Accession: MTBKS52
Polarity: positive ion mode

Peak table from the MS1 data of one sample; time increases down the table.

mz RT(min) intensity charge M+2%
796.285 9.11 7.2e1 1 -
486.070 9.11 6.8e1 - -
366.027 9.12 2.2e1 - -
281.090 9.13 5.7e1 - -
369.151 9.13 4.7e1 - -
426.128 9.13 1.8e1 - -
112.022 9.14 4.1e1 - -
467.203 9.14 3.6e1 - -
440.070 9.14 1.8e1 - -
791.317 9.15 5.3e1 - -
826.197 9.15 2.6e1 - -
323.025 9.15 1.8e1 - -
158.002 9.18 3.0e1 - -
110.021 9.20 2.4e1 - -
154.993 9.22 1.5e1 - -
139.993 9.23 2.1e1 - -
100.515 9.23 2.0e1 - -
143.962 9.24 1.5e1 - -
139.991 9.29 2.0e1 - -
113.970 9.29 6.1e1 - -
115.970 9.31 2.8e1 - -
141.964 9.34 4.4e1 - -
130.014 9.34 2.0e1 - -
130.970 9.34 4.8e1 - -
158.006 9.34 3.7e1 - -
100.512 9.35 2.2e1 - -
241.876 9.37 1.8e1 - -
139.993 9.40 2.2e1 - -
112.963 9.41 1.5e1 - -
241.879 9.42 1.8e1 - -
288.281 9.43 2.3e1 - -
228.265 9.43 2.1e1 - -
102.022 9.45 1.8e1 - -
111.524 9.45 1.5e1 - -
111.989 9.45 2.2e1 - -
156.971 9.46 1.7e1 - -
316.276 9.47 2.9e1 - -
316.269 9.53 2.2e1 - -
275.190 9.59 1.7e1 - -
141.963 9.60 4.3e1 - -
100.514 9.60 1.8e1 - -
158.003 9.64 3.0e1 - -
113.968 9.67 5.5e1 - -
186.956 9.67 3.7e1 - -
110.023 9.67 2.6e1 - -
241.877 9.67 1.9e1 - -
128.956 9.68 4.8e1 - -
186.960 9.71 4.6e1 - -
141.965 9.71 4.3e1 - -
139.990 9.72 2.1e1 - -
275.190 9.72 1.9e1 - -
111.991 9.73 1.7e1 - -
130.009 9.74 1.9e1 - -
953.399 9.75 1.9e1 - -
130.015 9.75 1.6e1 - -
139.987 9.76 2.0e1 - -
1191.005 9.76 1.6e1 - -
944.026 9.77 2.1e1 - -
948.045 9.77 1.6e1 - -
943.836 9.78 3.1e1 - -
953.230 9.78 2.2e1 - -
1180.038 9.78 1.5e1 - -
944.217 9.78 1.8e1 - -
1192.037 9.79 2.4e1 - -
1179.281 9.80 4.9e1 - -
158.006 9.80 3.2e1 - -
1191.805 9.80 2.6e1 - -
1191.027 9.80 1.9e1 - -
953.808 9.81 1.4e1 - -
115.969 9.82 2.2e1 - -
953.016 9.84 2.8e1 - -
183.077 9.89 6.3e1 - -
186.955 9.90 4.3e1 - -
113.969 9.93 5.0e1 - -
139.991 9.93 3.4e1 - -
115.972 9.93 2.0e1 - -
241.881 9.94 1.6e1 - -
141.963 9.95 4.0e1 - -
241.881 9.98 1.6e1 - -
387.179 9.99 2.6e1 1 -
158.009 10.01 3.3e1 - -
143.960 10.04 1.5e1 - -
112.020 10.05 5.4e1 - -
437.172 10.05 2.9e1 - -
416.202 10.05 2.7e1 - -
100.511 10.05 1.8e1 - -
169.979 10.05 1.5e1 - -
130.970 10.06 3.7e1 - -
184.984 10.06 2.0e1 - -
446.231 10.07 5.5e1 - -
128.955 10.07 4.1e1 - -
415.190 10.09 8.3e1 - -
186.955 10.09 3.6e1 - -
110.022 10.09 3.0e1 - -
158.004 10.09 2.7e1 - -
130.014 10.10 1.8e1 - -
130.010 10.11 1.9e1 - -
318.289 10.11 6.5e1 - -
139.990 10.12 2.5e1 - -
111.525 10.12 1.8e1 - -
